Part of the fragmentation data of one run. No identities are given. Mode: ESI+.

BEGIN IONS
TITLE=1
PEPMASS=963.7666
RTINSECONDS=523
493.3771 999
494.3800 396
495.3863 108
END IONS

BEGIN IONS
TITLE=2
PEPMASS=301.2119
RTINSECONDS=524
95.0875 21
96.0857 24
102.0617 21
108.9313 24
123.1209 21
131.1059 22
137.1329 21
170.1598 25
174.1577 27
177.1171 24
181.8901 21
202.1848 24
207.2048 25
221.2228 29
225.0489 21
239.2314 26
240.2381 96
242.1072 28
242.1908 25
257.2462 169
258.2472 243
258.2781 49
259.1665 22
259.2481 55
275.2558 29
276.2539 21
299.1818 41
301.2110 999
END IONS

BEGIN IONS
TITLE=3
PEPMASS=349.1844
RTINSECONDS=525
141.0880 62
160.1325 60
179.1065 59
180.9169 55
266.2404 65
299.7395 65
301.2126 60
307.1901 66
313.7266 68
333.2583 71
347.1312 146
347.2565 125
349.1801 999
END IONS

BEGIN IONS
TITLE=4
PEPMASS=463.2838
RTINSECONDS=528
151.0058 219
161.1288 368
173.1192 325
200.9698 225
277.2572 319
297.1542 262
333.2332 306
337.0918 269
350.1923 237
428.0815 244
446.7870 381
452.3488 319
460.4089 225
461.1639 212
461.2901 225
461.3880 250
463.2841 999
END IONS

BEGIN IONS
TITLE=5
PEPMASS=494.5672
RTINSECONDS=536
201.1076 68
226.9504 153
230.0863 68
242.2429 64
269.1087 63
270.3143 117
271.0548 78
271.3170 64
288.9165 81
297.2359 61
356.8448 81
356.9087 80
373.1711 64
397.4443 75
400.7841 73
428.1875 59
443.4016 63
450.8378 81
469.1662 73
491.2895 49
491.3387 66
492.2590 78
492.5599 142
492.7868 61
494.5643 999
END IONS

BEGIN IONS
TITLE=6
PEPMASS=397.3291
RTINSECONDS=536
110.1497 77
156.9795 57
199.0609 54
212.0191 44
220.9382 53
225.0395 47
253.1711 48
278.3147 53
290.8405 58
294.8867 44
299.3154 58
307.8667 47
315.8943 45
323.0980 45
327.2221 72
328.2376 55
329.2082 55
337.4016 60
358.6630 62
363.2040 78
365.3198 59
375.2540 50
379.2394 64
395.2967 55
397.3266 999
END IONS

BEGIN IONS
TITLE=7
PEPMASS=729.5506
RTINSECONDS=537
117.0925 23
143.1450 27
158.9599 30
164.1158 24
193.1997 25
243.9468 24
277.1906 24
352.1424 24
362.7418 23
364.2960 23
397.3282 28
401.2150 23
500.5315 26
515.4777 36
523.0060 23
527.9195 27
548.4695 24
566.3718 23
610.3232 26
635.3757 32
659.4643 24
676.8938 24
684.3915 23
710.3911 28
711.3486 36
725.4417 23
727.4565 94
729.5482 999
END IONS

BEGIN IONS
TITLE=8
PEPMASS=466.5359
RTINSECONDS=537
142.0612 73
152.9685 90
169.9520 73
240.2648 68
242.2863 71
270.3085 73
278.9795 64
283.1670 76
330.9008 73
357.8384 81
371.9461 66
397.3264 107
398.3242 108
399.3419 64
412.4266 61
418.2836 66
421.3461 71
463.2914 76
463.7726 108
464.2223 90
464.3103 76
464.4581 66
464.8871 73
466.5333 999
END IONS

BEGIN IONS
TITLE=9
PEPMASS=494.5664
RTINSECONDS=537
217.8578 75
226.9421 60
229.0673 100
235.1618 84
243.2882 60
270.3216 68
288.9242 51
295.9166 64
312.8458 60
362.8480 56
392.2088 57
413.2758 56
430.0762 67
437.2395 64
451.9757 62
463.2879 62
474.2673 75
479.4217 64
491.2996 60
492.3393 100
494.5662 999
END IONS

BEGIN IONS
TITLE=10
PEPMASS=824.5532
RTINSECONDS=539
111.0415 92
158.9660 77
200.1677 102
246.0779 75
301.9006 98
302.8385 68
399.2565 77
418.9234 65
424.8960 73
458.1749 92
545.4539 68
550.8732 80
602.1160 68
604.8784 63
618.2805 68
621.4121 82
641.3250 78
685.0537 72
690.5394 63
715.8289 90
753.5227 73
819.5734 77
820.5881 70
821.5532 100
821.6030 67
822.5815 135
822.6530 70
824.5458 999
END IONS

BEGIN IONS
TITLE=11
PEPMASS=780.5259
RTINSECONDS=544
137.0976 48
145.0489 41
158.9656 56
159.1137 48
160.1145 59
200.1708 58
226.9486 135
275.1958 41
308.8925 42
354.2216 43
377.0991 51
383.2209 41
397.3371 49
423.3381 69
424.3469 43
486.2829 41
529.6672 42
536.4080 41
601.0602 41
605.4842 40
659.7549 42
703.3738 42
711.4232 53
714.9011 42
730.0024 39
734.3699 40
778.5448 44
780.5228 999
END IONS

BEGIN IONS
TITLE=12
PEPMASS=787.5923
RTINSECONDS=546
113.0912 11
115.0758 13
138.1037 11
144.1466 11
205.1323 14
215.1633 14
226.9474 11
269.9907 12
279.2283 11
329.1321 18
382.8288 11
429.3534 12
448.3097 12
451.2136 13
455.2685 13
493.1002 12
648.8853 15
659.2484 15
677.8663 11
711.4246 12
720.4204 17
767.5438 11
783.8457 11
784.4775 14
785.5281 23
785.9199 12
786.0761 14
787.5883 999
END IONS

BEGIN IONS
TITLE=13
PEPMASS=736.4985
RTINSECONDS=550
158.9709 62
163.0773 65
164.1491 82
164.9200 84
203.1678 65
205.1841 65
226.9500 84
242.9315 93
244.0153 57
254.1383 57
261.2242 76
313.2861 82
362.0524 64
362.9257 59
413.3124 59
414.1099 59
421.3177 60
442.2924 96
455.2823 70
463.9095 95
468.3008 88
469.9259 64
618.4138 74
671.9426 59
701.5340 60
732.6463 56
733.5623 109
736.4939 999
END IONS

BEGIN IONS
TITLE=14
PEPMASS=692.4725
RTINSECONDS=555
94.0693 63
103.0249 73
137.0861 76
173.0849 65
180.0853 162
201.1303 74
201.1698 63
216.9305 69
226.9516 120
330.8826 65
341.2183 71
378.2211 63
420.8763 62
424.9011 70
435.2426 73
446.8746 78
453.2713 67
492.5929 63
510.4561 67
534.3454 71
632.5142 66
653.5081 63
656.6204 67
684.5580 70
688.4549 76
688.5643 63
689.5003 78
692.4660 999
END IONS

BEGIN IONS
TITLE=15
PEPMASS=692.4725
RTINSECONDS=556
109.1015 76
149.1256 93
163.1100 100
164.9172 120
166.0513 89
179.1274 111
180.0930 93
200.1659 91
201.1668 80
212.9184 93
226.1544 82
253.1710 111
271.0907 82
286.8827 111
306.1787 96
342.2628 76
352.1568 89
362.9346 122
392.3540 78
445.1633 84
549.4479 91
586.4725 89
605.5493 80
635.6858 93
670.2966 95
689.3040 100
689.4678 109
692.4665 999
END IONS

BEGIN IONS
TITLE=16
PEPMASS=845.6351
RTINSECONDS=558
117.0925 9
226.9499 34
234.8933 8
239.1461 8
268.0716 7
288.9160 7
306.2025 8
362.9184 10
410.3354 7
479.2690 10
482.5905 8
510.3616 9
572.8981 7
575.4066 9
600.4699 7
605.4700 7
732.5305 10
788.4578 8
797.0353 10
800.4744 8
818.5847 8
827.8203 9
828.4560 7
828.6221 9
837.4338 7
838.8224 8
843.5130 15
845.6305 999
END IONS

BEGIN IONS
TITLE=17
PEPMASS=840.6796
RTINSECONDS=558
143.1402 323
157.1118 323
158.9602 624
181.1203 375
226.9504 999
281.8923 353
289.1765 419
357.2211 309
362.9388 382
382.2689 441
388.1437 338
402.2959 367
430.3114 309
449.3392 375
479.2516 470
480.5466 316
487.1570 301
569.2597 382
631.4900 367
702.8582 470
710.1151 309
729.7717 316
765.9247 309
772.4677 309
791.6210 551
803.4932 309
809.4730 367
837.5535 323
END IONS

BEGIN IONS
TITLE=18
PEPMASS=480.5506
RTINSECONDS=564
126.0643 77
133.0776 88
140.0733 86
189.1081 93
228.2729 112
249.1469 75
273.2583 82
276.2108 70
279.0294 97
332.8297 86
334.7788 95
350.3112 70
358.1925 84
371.1637 77
403.2829 68
413.2639 81
414.2598 70
438.3292 75
441.2949 101
442.1752 77
443.3771 70
446.2903 79
446.7992 71
474.2980 90
477.2021 90
477.3315 84
478.7946 79
480.5488 999
END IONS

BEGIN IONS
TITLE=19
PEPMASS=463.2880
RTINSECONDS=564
122.0675 431
129.9825 376
200.0987 467
214.2480 394
220.1051 422
242.2743 348
281.1679 431
289.3257 376
304.2183 348
314.3120 431
389.2152 431
393.2147 449
395.7921 339
395.9069 321
400.3426 321
403.3308 357
424.8711 321
460.2174 394
460.3370 357
461.2812 376
463.2903 999
END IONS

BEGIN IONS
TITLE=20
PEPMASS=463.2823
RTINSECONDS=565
166.0877 231
227.2008 202
270.3023 248
272.8310 289
295.2259 300
303.1053 237
330.9084 254
368.7676 219
372.3037 225
383.2313 243
393.2119 347
394.2268 248
398.2710 347
398.8550 237
401.3790 219
409.1638 237
460.3459 231
460.8015 179
461.1281 208
461.1785 277
461.2303 208
463.2832 999
END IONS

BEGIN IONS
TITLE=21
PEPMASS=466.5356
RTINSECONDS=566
129.9865 31
137.0585 25
158.9587 30
188.0372 25
244.0097 30
263.8757 30
270.3191 24
295.0622 25
315.1708 25
327.9361 31
331.9017 29
343.3402 29
369.3073 29
374.1999 26
400.2162 27
415.7975 23
430.7835 27
448.3287 23
463.2762 113
463.2877 53
463.7767 46
464.1850 26
464.2650 27
464.3087 39
464.3359 38
464.4766 29
464.7852 25
466.5342 999
END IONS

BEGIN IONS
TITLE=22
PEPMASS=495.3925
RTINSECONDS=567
155.0634 57
187.1486 71
210.0857 78
215.1322 52
222.0350 62
226.9524 60
242.2439 58
242.2780 61
255.2061 55
270.3060 57
284.2875 58
294.9357 74
306.1661 57
317.2802 54
323.1780 61
337.1252 55
362.9059 52
366.9398 65
372.0815 55
407.2423 64
449.8470 77
456.1586 84
491.3231 80
492.2985 57
492.5459 62
493.2953 115
493.5583 60
495.3931 999
END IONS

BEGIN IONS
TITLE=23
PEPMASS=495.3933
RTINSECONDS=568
133.1010 11
139.1449 11
158.9633 9
226.9498 32
228.0241 10
282.9604 11
288.9182 9
294.9340 13
322.1129 11
330.4062 10
345.9046 13
349.9027 11
356.9352 13
375.0438 10
380.8126 11
406.1911 10
439.2812 9
449.2336 11
449.4845 10
451.2330 10
463.2804 10
492.2275 10
492.2914 9
492.7859 12
493.2753 23
493.4212 10
493.5479 19
495.3928 999
END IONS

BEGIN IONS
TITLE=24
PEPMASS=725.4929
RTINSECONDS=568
155.1404 110
159.1446 101
172.0033 110
223.8062 105
226.9449 110
242.9292 123
259.1640 148
288.2612 107
307.1902 163
332.7110 145
336.2527 101
352.2408 139
359.1171 101
421.2251 114
457.8779 116
520.3305 116
521.3245 172
565.4805 185
620.3871 127
648.3516 105
658.5420 105
687.4590 118
721.4637 121
722.5253 165
723.1605 145
723.4666 123
723.5117 112
725.4921 999
END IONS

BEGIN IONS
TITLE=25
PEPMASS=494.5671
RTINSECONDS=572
87.0405 39
100.0829 42
158.9598 38
171.0620 37
187.0612 40
226.9542 72
242.2777 38
260.7776 45
327.7267 41
347.8945 37
380.1596 41
383.3171 42
393.0021 37
415.2898 59
417.2389 50
430.9153 39
437.3261 58
459.7400 59
459.8381 53
478.3903 38
491.3401 42
491.3867 55
491.4681 43
491.8038 53
492.4007 64
492.5442 174
492.7741 45
494.5639 999
END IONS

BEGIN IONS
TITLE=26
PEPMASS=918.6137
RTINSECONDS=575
129.9873 120
226.9529 235
257.1204 115
262.9162 79
264.2410 94
279.1597 81
362.9247 87
362.9550 90
363.8694 87
387.0281 87
430.9320 115
466.5289 85
485.2757 120
505.3487 94
545.3292 85
561.1467 85
591.5029 81
594.8378 87
646.8325 94
676.7556 87
678.1024 94
682.4733 98
689.4268 117
692.4768 85
871.9614 83
882.4124 83
916.2102 85
918.6177 999
END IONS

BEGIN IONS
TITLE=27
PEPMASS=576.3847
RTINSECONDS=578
173.0752 57
226.9531 67
253.1724 63
297.1997 57
299.2137 57
307.1842 63
348.2258 76
360.2232 67
442.8633 66
463.3798 60
477.7909 71
507.3156 80
508.6568 63
510.8002 57
512.7993 62
540.8589 63
559.4611 60
566.3883 67
571.2775 69
573.4493 502
573.8548 67
573.9114 164
574.2912 59
574.3476 57
574.4010 105
574.4528 386
574.8412 60
576.3860 999
END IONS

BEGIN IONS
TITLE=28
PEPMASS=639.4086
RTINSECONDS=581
53.0157 118
147.1230 122
158.9689 102
171.0725 145
200.1076 102
206.9015 95
226.9470 183
227.1291 90
252.8776 95
256.2308 88
270.1162 95
310.2997 106
375.1976 90
400.2161 99
402.2572 113
409.2448 93
462.2291 95
506.2172 104
544.4838 113
561.8684 99
569.3160 118
588.3803 93
591.3627 90
597.4232 95
604.5906 99
625.2441 93
637.3755 99
639.4072 999
END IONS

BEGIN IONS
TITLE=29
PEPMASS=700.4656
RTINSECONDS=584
97.1085 76
134.0995 68
139.1490 76
154.0880 58
174.1207 59
186.1229 76
201.0992 66
215.1460 62
269.1708 76
329.2377 63
360.3991 73
362.9259 124
426.2932 250
427.3040 158
430.9109 136
437.3127 100
490.3073 70
498.8941 91
547.3617 63
566.9014 138
569.3757 110
588.3749 70
632.4839 59
678.4322 64
697.4398 138
698.1392 61
698.5091 93
700.4629 999
END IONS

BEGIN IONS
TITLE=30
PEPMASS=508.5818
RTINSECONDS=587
105.0715 65
142.9358 52
166.0930 56
194.0475 82
226.9610 54
227.1649 55
232.1308 59
255.2821 48
256.3071 124
268.2319 48
269.1095 61
282.3141 56
292.1938 82
306.9011 52
353.3841 64
364.2109 48
373.2126 48
380.7769 52
424.9661 54
437.2258 50
440.2612 47
441.3267 96
448.9564 48
463.2417 55
505.3618 56
505.8854 56
506.9335 55
508.5785 999
END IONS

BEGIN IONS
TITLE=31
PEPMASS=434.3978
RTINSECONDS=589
131.0856 33
133.1008 43
134.9972 38
142.1351 35
158.9561 37
169.8408 47
186.8844 35
226.9581 61
228.9503 36
252.9377 36
253.2511 41
283.1776 41
301.2235 52
312.2901 36
320.8656 63
347.9763 39
365.0623 39
365.3096 39
369.1846 48
388.8390 41
393.1443 40
395.0764 48
409.3896 40
415.2535 52
416.2518 42
432.2840 46
432.3403 40
434.3984 999
END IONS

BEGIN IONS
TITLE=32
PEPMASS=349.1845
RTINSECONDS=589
111.0815 96
155.1773 77
158.9938 84
162.9099 125
219.0143 66
219.0379 61
311.3030 70
347.3232 70
349.1825 999
END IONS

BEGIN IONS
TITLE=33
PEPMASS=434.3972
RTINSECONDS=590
116.9076 19
141.1591 17
142.1255 19
154.0413 20
156.1357 15
158.9585 16
164.0804 15
178.9575 15
226.9508 20
229.0074 15
252.8805 16
258.1232 16
275.9597 15
294.8362 19
298.9754 15
317.0883 20
320.8594 43
321.8836 17
339.3465 17
375.0507 19
411.8454 15
414.3817 17
415.2978 19
431.2746 16
431.3408 16
432.3416 16
432.4462 19
434.3957 999
END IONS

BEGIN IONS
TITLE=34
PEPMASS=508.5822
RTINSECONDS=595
133.0867 23
142.9402 38
160.9442 23
184.0975 24
200.1098 27
254.1539 22
257.3048 22
305.1615 22
305.9771 26
306.8912 22
307.0642 22
308.8839 38
311.6850 25
366.8508 24
375.2003 26
392.9105 23
417.2328 26
429.3252 23
437.2209 24
438.2413 22
449.7912 26
466.5319 25
478.7711 26
489.2370 23
505.3260 25
505.3831 24
505.5352 28
508.5797 999
END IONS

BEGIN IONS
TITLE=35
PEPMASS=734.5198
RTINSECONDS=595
120.9923 71
135.0130 62
201.1444 65
226.9478 105
232.0408 63
252.1589 70
257.0686 73
262.1770 78
306.9003 67
321.2620 81
339.2029 68
362.2377 76
362.9205 157
454.4966 63
505.3741 63
514.8812 65
533.2877 86
609.9100 63
656.5132 63
664.4309 84
713.4974 95
730.8204 97
731.4796 124
731.6977 82
731.8044 70
732.1495 70
732.8152 106
734.5125 999
END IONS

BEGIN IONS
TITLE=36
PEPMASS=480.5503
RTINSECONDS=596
210.1200 31
226.2539 27
242.1134 27
242.2807 27
256.2947 37
257.3116 34
270.3122 24
276.1515 27
284.3307 26
285.8227 24
306.8940 25
331.3322 30
346.9818 29
413.6973 25
419.7427 29
423.4246 29
435.3055 26
444.2958 40
444.8036 28
447.4175 56
448.4151 33
465.4158 26
467.2596 24
478.2857 34
478.3553 27
478.3920 25
478.7826 26
480.5496 999
END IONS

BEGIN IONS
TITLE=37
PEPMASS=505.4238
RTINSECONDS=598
90.0292 19
184.8884 33
209.1115 20
245.9968 17
254.1396 20
256.3038 25
265.9582 16
276.1581 21
289.9357 16
291.2268 22
301.1784 17
323.7216 22
354.2263 17
355.2384 22
364.2070 17
368.9511 19
388.8387 20
406.0538 16
472.2245 19
485.3450 16
486.2929 18
487.3644 19
494.8092 19
497.8465 22
503.2856 18
503.3526 26
503.4330 16
505.4223 999
END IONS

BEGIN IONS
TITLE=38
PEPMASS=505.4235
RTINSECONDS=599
142.9332 32
166.0876 34
199.1286 29
215.0849 32
232.0167 26
265.9547 27
276.1479 28
288.9229 38
291.2381 24
311.7064 29
315.1665 26
322.8588 26
360.2219 29
364.3623 26
414.8676 29
428.2334 28
432.3743 25
432.7924 26
437.2368 48
440.1394 25
443.7544 28
455.1294 29
459.2573 25
467.8099 25
486.7270 27
502.2921 26
503.2724 55
505.4225 999
END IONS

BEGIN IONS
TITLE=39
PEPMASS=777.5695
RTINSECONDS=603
129.9916 88
130.0483 83
177.0190 75
197.9872 109
221.1367 78
226.9494 130
237.1530 78
254.1033 76
277.1807 87
301.1539 82
361.3345 73
367.2285 88
392.2956 85
397.2583 113
399.9404 94
441.2994 125
442.2946 90
472.9248 78
510.8474 82
521.3416 94
710.4365 92
731.4744 76
760.1471 80
774.8590 92
774.9739 83
775.5112 125
775.8973 95
777.5673 999
END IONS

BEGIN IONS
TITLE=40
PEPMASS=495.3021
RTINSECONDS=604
157.0844 8
158.9662 15
207.1043 8
226.9490 48
232.0319 7
242.2835 7
270.3079 8
294.9444 12
319.9473 7
320.2036 7
346.8183 9
361.1290 7
361.3244 10
378.2097 8
395.3724 7
430.9041 9
455.3300 7
463.2854 13
471.0439 8
475.3604 7
480.4290 7
489.8802 7
492.2747 8
492.3369 10
492.5432 8
493.2159 8
493.2856 8
495.2999 999
END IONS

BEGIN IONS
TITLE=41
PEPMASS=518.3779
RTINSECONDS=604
121.0647 120
130.1550 120
177.1382 107
189.1081 109
229.0854 104
233.1458 120
240.0828 117
249.0614 289
283.2541 96
305.1294 252
320.6846 112
330.8538 138
333.1202 101
361.1937 528
362.1915 484
384.8299 114
417.2550 166
447.9104 107
451.3695 205
452.3721 169
453.3987 120
473.3163 999
474.3186 286
474.3644 164
475.3399 114
477.2107 122
515.4553 99
516.5132 125
END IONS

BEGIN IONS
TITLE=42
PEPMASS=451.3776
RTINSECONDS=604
107.0863 74
134.0920 107
194.1831 62
256.2557 69
316.1671 67
367.1332 74
382.8297 65
384.9276 72
387.3210 63
413.2666 153
414.2495 55
428.4888 76
433.4426 67
440.7951 76
449.3179 79
451.3761 999
END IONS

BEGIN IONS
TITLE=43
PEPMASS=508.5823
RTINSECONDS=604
142.1657 43
167.0199 50
226.9500 54
256.2971 47
270.3232 41
271.1567 37
283.2273 39
306.8882 54
339.1775 37
341.2773 54
360.3382 40
415.3014 39
421.2133 50
437.2374 39
440.2271 40
443.1508 41
445.3309 167
467.9907 39
486.9114 39
492.5445 53
505.2760 40
505.3477 128
505.4088 52
506.3572 106
506.4288 52
506.5742 56
506.8296 37
508.5804 999
END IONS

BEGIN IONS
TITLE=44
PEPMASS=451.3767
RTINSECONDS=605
114.0883 55
121.0274 57
246.8618 46
255.2085 71
283.2573 52
305.1735 52
341.2477 50
352.7028 55
373.2753 45
385.1695 44
403.2187 49
413.2609 89
427.2741 50
433.3554 43
446.7652 57
448.2836 61
448.3882 49
448.7699 52
449.2090 47
449.3440 30
451.3723 999
END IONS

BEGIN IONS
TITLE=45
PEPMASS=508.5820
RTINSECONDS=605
113.0194 41
167.0314 48
199.0948 42
227.9391 39
245.1637 46
256.2990 80
268.2965 37
270.3150 37
284.3302 46
304.9579 37
306.1303 41
348.8820 38
360.3539 42
374.8882 59
435.2467 39
438.2289 42
441.3091 56
445.3267 113
446.3240 67
461.1526 46
464.2436 45
492.5531 43
505.2310 49
505.3453 102
505.4252 49
506.2963 39
506.3558 66
508.5801 999
END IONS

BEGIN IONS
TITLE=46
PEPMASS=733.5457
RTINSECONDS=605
226.9476 135
227.9691 81
260.1283 75
293.6851 78
321.1230 84
321.2336 89
362.9307 73
368.2551 76
403.2506 76
430.9309 84
432.2747 95
447.2786 97
457.8293 86
465.2304 73
468.3177 73
477.1496 73
511.3469 110
664.4291 89
666.4179 72
711.4576 80
712.1585 72
712.7960 84
713.7102 105
723.4842 80
729.4648 80
730.4673 70
730.7937 75
733.5418 999
END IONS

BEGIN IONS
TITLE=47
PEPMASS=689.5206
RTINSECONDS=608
116.0869 128
127.1483 100
196.1350 93
215.1201 111
229.1428 96
231.1597 91
242.8509 104
250.1690 96
270.0013 122
270.9734 111
277.1710 115
282.8257 93
283.2811 93
296.9483 93
298.1430 93
348.7932 102
416.2472 91
525.3076 102
541.8945 93
589.3936 98
608.4702 195
671.9378 115
686.4209 161
687.3522 104
687.4034 93
687.4443 96
687.6450 115
689.5123 999
END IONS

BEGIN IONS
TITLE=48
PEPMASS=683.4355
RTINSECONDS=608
133.0960 70
162.9961 84
174.0707 84
175.1335 97
177.1436 65
216.0669 97
257.2285 88
284.0890 81
320.8559 74
335.2634 81
360.2220 67
365.1988 74
409.2924 74
431.2620 72
435.8744 84
549.4539 70
596.8483 77
613.3332 74
616.4606 82
649.6782 79
663.4472 111
664.1086 79
667.5032 67
667.5803 67
668.5253 102
681.4036 86
681.7861 102
683.4334 999
END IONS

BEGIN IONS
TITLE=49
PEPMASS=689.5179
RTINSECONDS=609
185.1120 82
226.9536 71
227.1320 64
271.2621 77
284.8244 66
287.1749 71
354.9198 77
358.2571 71
368.3017 68
395.2623 80
401.9466 66
415.0847 66
435.2685 71
488.8949 66
503.3327 79
523.3394 72
549.3752 71
554.2609 71
563.3692 87
608.4850 100
668.4155 72
668.4761 83
669.0989 80
672.7797 64
686.5610 91
687.5558 73
687.7640 72
689.5188 999
END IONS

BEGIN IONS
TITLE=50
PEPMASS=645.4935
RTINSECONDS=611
131.1036 35
155.0308 41
165.0939 44
226.9535 126
277.1791 48
284.1593 34
294.9384 38
297.1883 34
330.8937 47
374.8868 39
379.3485 34
379.8410 37
439.9140 45
457.2379 37
517.9934 42
564.3882 36
570.4670 34
573.8517 39
589.8137 34
599.5252 34
609.3995 35
627.6687 35
631.5590 36
642.1968 38
642.4305 35
643.3632 77
643.4437 34
645.4901 999
END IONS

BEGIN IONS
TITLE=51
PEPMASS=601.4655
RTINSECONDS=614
141.0931 63
158.9587 70
202.1540 65
211.2094 82
226.9459 124
284.3210 67
301.1547 63
316.2034 75
319.1583 71
377.1354 67
387.3768 60
395.2072 86
429.4091 60
430.9323 63
447.3684 67
465.7214 62
486.2366 68
507.2970 75
516.8629 78
532.3523 65
535.3597 79
593.9938 71
594.8867 62
598.5179 94
598.9128 60
599.3450 97
599.4167 132
601.4646 999
END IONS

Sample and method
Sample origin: Cyanobacteria
Acquired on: maXis
Preparation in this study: Cyanobacterial extracts fractionated in 96-well plates, analyzed by LC-ESI-qToF MS/MS on a maXis instrument.
Sample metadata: method: LC-ESI-qToF MS/MS, maXis
Dataset: Cyanobacteria
Repository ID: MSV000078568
